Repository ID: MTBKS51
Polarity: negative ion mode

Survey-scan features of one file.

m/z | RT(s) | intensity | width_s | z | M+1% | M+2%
530.115 | 274 | 3.1e2 | 4 | - | - | -
485.116 | 274 | 1.3e2 | 3 | - | - | -
824.295 | 274 | 8.2e1 | 3 | - | - | -
753.231 | 275 | 1.1e2 | 3 | 1 | 45 | -
676.078 | 276 | 2.0e2 | 3 | 1 | 70 | 25
577.156 | 277 | 2.7e3 | 4 | 1 | 34 | 9
565.201 | 280 | 1.2e2 | 3 | - | - | -
521.209 | 282 | 1.6e2 | 3 | - | - | -
329.145 | 282 | 1.2e2 | 3 | 1 | 28 | -
781.301 | 283 | 1.4e2 | 4 | 1 | 42 | -
594.100 | 288 | 8.6e2 | 4 | 1 | 29 | 17
341.126 | 288 | 4.1e2 | 3 | 1 | 19 | -
463.151 | 288 | 2.8e2 | 4 | 1 | 21 | 7
562.067 | 288 | 2.4e2 | 4 | 1 | 24 | 10
533.164 | 288 | 1.4e2 | 4 | 1 | 24 | -
505.136 | 288 | 8.5e1 | 3 | - | - | -
341.123 | 289 | 3.6e2 | 4 | 1 | 22 | -
389.130 | 289 | 1.7e2 | 4 | - | - | -
510.198 | 293 | 1.3e2 | 2 | 1 | 29 | -
505.141 | 293 | 8.1e1 | 4 | - | - | -
649.185 | 294 | 8.9e1 | 8 | 1 | 50 | -
732.065 | 294 | 2.7e3 | 4 | 1 | 66 | 21
339.077 | 294 | 9.9e2 | 4 | 1 | 19 | -
164.046 | 294 | 8.7e2 | 3 | - | - | -
224.070 | 294 | 7.6e2 | 4 | - | - | -
703.115 | 294 | 6.6e2 | 4 | 1 | 32 | 10
223.422 | 294 | 5.8e2 | 3 | - | - | -
439.002 | 294 | 5.1e2 | 4 | 1 | 29 | -
731.062 | 294 | 4.6e2 | 5 | - | - | -
208.040 | 294 | 4.5e2 | 5 | - | - | -
179.074 | 294 | 3.9e2 | 4 | 1 | 15 | -
701.133 | 294 | 3.3e2 | 4 | - | - | -
223.293 | 294 | 3.1e2 | 3 | - | - | -
115.006 | 294 | 2.8e2 | 4 | 1 | 5 | -
223.519 | 294 | 2.7e2 | 3 | - | - | -
222.058 | 294 | 2.0e2 | 4 | - | - | -
1073.161 | 294 | 1.6e2 | 4 | 1 | 56 | 73
737.081 | 294 | 1.5e2 | 4 | - | - | -
309.109 | 294 | 1.4e2 | 4 | - | - | -
561.126 | 294 | 1.3e2 | 5 | 1 | 35 | -
445.121 | 294 | 9.4e1 | 4 | 1 | 36 | -
163.044 | 294 | 8.8e1 | 4 | - | - | -
239.062 | 294 | 8.0e1 | 4 | - | - | -
729.073 | 294 | 7.9e1 | 4 | - | - | -
748.057 | 294 | 7.8e1 | 5 | - | - | -
147.049 | 294 | 7.7e1 | 4 | - | - | -
338.071 | 294 | 7.7e1 | 5 | - | - | -
209.048 | 294 | 7.6e1 | 4 | - | - | -
677.138 | 295 | 2.4e3 | 3 | 1 | 38 | 25
133.016 | 295 | 6.5e2 | 4 | 1 | 5 | -
730.060 | 295 | 4.9e2 | 5 | - | - | -
427.106 | 295 | 4.4e2 | 5 | 1 | 25 | -
225.069 | 295 | 1.9e2 | 5 | - | - | -
517.141 | 295 | 1.9e2 | 4 | 1 | 32 | 10
149.027 | 295 | 1.6e2 | 4 | - | - | -
401.130 | 295 | 1.6e2 | 5 | - | - | -
165.056 | 295 | 1.2e2 | 4 | - | - | -
665.145 | 295 | 8.3e1 | 2 | - | - | -
1070.135 | 295 | 9.8e1 | 4 | 1 | 104 | 84
711.144 | 295 | 8.2e1 | 4 | - | - | -
483.999 | 296 | 3.2e2 | 5 | 1 | 29 | 6
456.008 | 296 | 1.5e2 | 5 | 1 | 24 | -
422.000 | 296 | 9.2e1 | 5 | - | - | -
455.044 | 296 | 8.8e1 | 8 | - | - | -
467.171 | 296 | 8.3e1 | 4 | - | - | -
492.069 | 298 | 8.5e2 | 4 | 1 | 25 | 15
223.058 | 299 | 1.1e3 | 4 | - | - | -
115.005 | 300 | 2.6e2 | 4 | - | - | -
533.177 | 300 | 1.4e2 | 4 | 1 | 28 | -
517.148 | 300 | 8.3e1 | 3 | - | - | -
494.077 | 302 | 2.8e3 | 4 | - | - | -
495.087 | 302 | 8.0e2 | 5 | - | - | -
496.085 | 302 | 5.1e2 | 4 | 1 | 26 | -
357.138 | 304 | 1.8e2 | 4 | 1 | 28 | 7
519.192 | 304 | 9.6e1 | 4 | - | - | -
207.035 | 307 | 8.7e1 | 4 | 1 | 23 | -
416.113 | 308 | 1.8e2 | 3 | - | - | -
469.218 | 308 | 1.1e2 | 4 | - | - | -
469.210 | 309 | 1.0e2 | 3 | - | - | -
450.095 | 311 | 2.7e2 | 4 | - | - | -
979.355 | 314 | 8.6e1 | 4 | - | - | -
501.167 | 316 | 1.3e2 | 4 | - | - | -
500.164 | 316 | 1.3e2 | 4 | - | - | -
462.069 | 318 | 4.4e3 | 2 | - | - | -
464.090 | 318 | 1.9e3 | 4 | - | - | -
561.016 | 318 | 3.4e2 | 4 | 1 | 28 | 19
462.614 | 318 | 1.8e2 | 3 | - | - | -
478.090 | 318 | 1.5e3 | 5 | 1 | 23 | 19
465.105 | 318 | 3.7e2 | 4 | - | - | -
978.122 | 318 | 1.1e2 | 3 | - | - | -
466.099 | 319 | 1.7e2 | 4 | - | - | -
781.304 | 320 | 7.8e1 | 3 | 1 | 50 | -
821.330 | 321 | 1.8e2 | 5 | 1 | 55 | -
837.325 | 323 | 1.5e2 | 5 | 1 | 54 | -
500.160 | 326 | 1.8e2 | 5 | 1 | 39 | 12
591.174 | 326 | 1.9e3 | 4 | 1 | 33 | 10
691.103 | 326 | 1.1e2 | 5 | - | - | -
690.095 | 326 | 8.3e1 | 5 | - | - | -
736.099 | 327 | 1.0e2 | 5 | 1 | 46 | -
225.117 | 340 | 7.6e1 | 5 | - | - | -
543.175 | 342 | 8.5e1 | 6 | - | - | -
508.103 | 344 | 1.8e2 | 5 | - | - | -
492.112 | 344 | 1.5e2 | 5 | 1 | 20 | -
663.272 | 344 | 8.3e1 | 4 | 1 | 35 | -
736.097 | 345 | 8.7e1 | 4 | - | - | -
591.175 | 346 | 8.9e2 | 5 | 1 | 30 | 9
807.313 | 347 | 1.4e2 | 4 | 1 | 41 | -
464.110 | 352 | 4.4e2 | 4 | 1 | 23 | 14
835.347 | 356 | 1.9e2 | 6 | - | - | -
851.339 | 357 | 1.8e2 | 4 | 1 | 52 | -
836.346 | 359 | 8.8e1 | 6 | - | - | -
476.072 | 360 | 4.8e3 | 4 | - | - | -
479.122 | 360 | 4.7e2 | 7 | - | - | -
577.034 | 360 | 1.1e2 | 6 | - | - | -
953.234 | 361 | 5.2e2 | 4 | 1 | 40 | 40
1006.148 | 361 | 4.4e2 | 5 | 1 | 50 | 41
480.113 | 361 | 2.5e2 | 6 | - | - | -
975.216 | 361 | 1.9e2 | 5 | 1 | 46 | 92
998.289 | 361 | 1.2e2 | 6 | - | - | -
1485.277 | 361 | 8.3e1 | 4 | 1 | 122 | 69
477.099 | 361 | 3.3e3 | 5 | - | - | -
478.106 | 361 | 3.3e3 | 7 | - | - | -
476.633 | 361 | 1.2e3 | 4 | - | - | -
476.441 | 361 | 8.6e2 | 4 | 3 | 136 | -
575.033 | 362 | 5.2e2 | 7 | 1 | 33 | -
353.111 | 363 | 7.9e1 | 4 | - | - | -
492.105 | 364 | 1.8e3 | 8 | 1 | 23 | 19
789.260 | 371 | 1.1e2 | 6 | - | - | -
591.177 | 372 | 1.8e2 | 11 | 1 | 30 | -
551.182 | 372 | 1.4e2 | 7 | 1 | 28 | -
821.331 | 372 | 1.3e2 | 7 | 1 | 44 | 15
519.323 | 378 | 1.2e2 | 8 | 1 | 32 | -
530.094 | 538 | 2.8e2 | 11 | 1 | 33 | -
530.094 | 557 | 1.6e2 | 10 | 1 | 31 | -
675.364 | 606 | 9.0e1 | 13 | 1 | 37 | -
819.460 | 727 | 7.8e1 | 9 | - | - | -
819.463 | 742 | 9.2e1 | 15 | - | - | -
485.288 | 802 | 9.9e1 | 35 | - | - | -
705.456 | 841 | 9.5e1 | 19 | - | - | -
705.459 | 848 | 9.0e1 | 5 | - | - | -
705.451 | 864 | 8.7e1 | 20 | - | - | -
705.455 | 878 | 1.1e2 | 21 | - | - | -
705.454 | 893 | 9.2e1 | 8 | - | - | -
805.481 | 900 | 4.3e2 | 7 | 1 | 49 | 18
619.261 | 907 | 1.7e2 | 6 | 1 | 52 | -
705.455 | 907 | 9.6e1 | 10 | - | - | -
117.930 | 907 | 8.4e1 | 24 | - | - | -
705.464 | 911 | 9.8e1 | 11 | 1 | 50 | -
395.265 | 914 | 2.4e2 | 8 | 1 | 27 | -
759.482 | 920 | 9.9e1 | 6 | - | - | -
759.472 | 921 | 9.6e1 | 8 | - | - | -
591.269 | 921 | 1.2e2 | 6 | 1 | 50 | -
116.927 | 923 | 4.6e2 | 116 | - | - | -
199.856 | 923 | 1.2e2 | 45 | - | - | -
117.931 | 923 | 1.1e2 | 72 | - | - | -
705.452 | 924 | 1.0e2 | 14 | - | - | -
791.500 | 927 | 1.8e2 | 6 | 1 | 48 | 20
479.376 | 931 | 1.6e2 | 9 | 1 | 30 | -
479.383 | 932 | 1.4e2 | 5 | 1 | 39 | -
705.458 | 935 | 9.3e1 | 20 | - | - | -
965.805 | 936 | 8.1e1 | 6 | - | - | -
381.287 | 939 | 1.3e2 | 5 | 1 | 29 | -
627.450 | 940 | 1.3e2 | 14 | - | - | -
966.818 | 950 | 8.8e1 | 6 | - | - | -
833.519 | 951 | 1.4e2 | 5 | 1 | 58 | -
355.164 | 951 | 7.8e1 | 4 | - | - | -
409.279 | 952 | 1.4e2 | 5 | 1 | 26 | -
199.856 | 952 | 1.2e2 | 35 | - | - | -
705.463 | 955 | 7.8e1 | 6 | - | - | -
453.344 | 959 | 1.3e2 | 5 | 1 | 40 | -
705.453 | 960 | 7.8e1 | 4 | - | - | -
1133.860 | 961 | 9.9e1 | 21 | - | - | -
965.811 | 962 | 1.2e2 | 16 | - | - | -
409.280 | 964 | 1.3e2 | 6 | - | - | -
451.338 | 966 | 1.0e2 | 41 | - | - | -
117.927 | 967 | 8.4e1 | 17 | - | - | -
1133.871 | 969 | 1.2e2 | 5 | - | - | -
465.342 | 971 | 8.4e1 | 11 | - | - | -
1106.869 | 972 | 7.9e1 | 27 | - | - | -
481.335 | 973 | 1.9e2 | 4 | 1 | 38 | 11
481.339 | 974 | 1.7e2 | 5 | 1 | 41 | 12
200.862 | 976 | 1.8e2 | 48 | - | - | -
100.934 | 976 | 3.0e2 | 170 | - | - | -
655.515 | 976 | 1.9e2 | 11 | 1 | 51 | 22
1106.872 | 976 | 9.9e1 | 6 | - | - | -
465.340 | 976 | 7.9e1 | 5 | - | - | -
627.451 | 980 | 9.8e1 | 8 | 1 | 46 | 24
621.271 | 981 | 1.5e2 | 4 | - | - | -
673.275 | 981 | 1.1e2 | 5 | - | - | -
685.255 | 981 | 1.0e2 | 3 | 1 | 63 | -
625.267 | 981 | 9.7e1 | 4 | 1 | 38 | -
605.279 | 982 | 2.2e3 | 4 | 1 | 42 | 13
653.266 | 982 | 4.5e2 | 4 | 1 | 47 | -
637.272 | 982 | 3.9e2 | 4 | 1 | 54 | 26
669.261 | 982 | 1.9e2 | 4 | 1 | 45 | -
636.263 | 982 | 1.8e2 | 5 | - | - | -
655.274 | 982 | 1.6e2 | 4 | - | - | -
671.272 | 982 | 1.4e2 | 3 | - | - | -
635.257 | 982 | 1.3e2 | 4 | - | - | -
687.265 | 982 | 1.1e2 | 5 | 1 | 46 | -
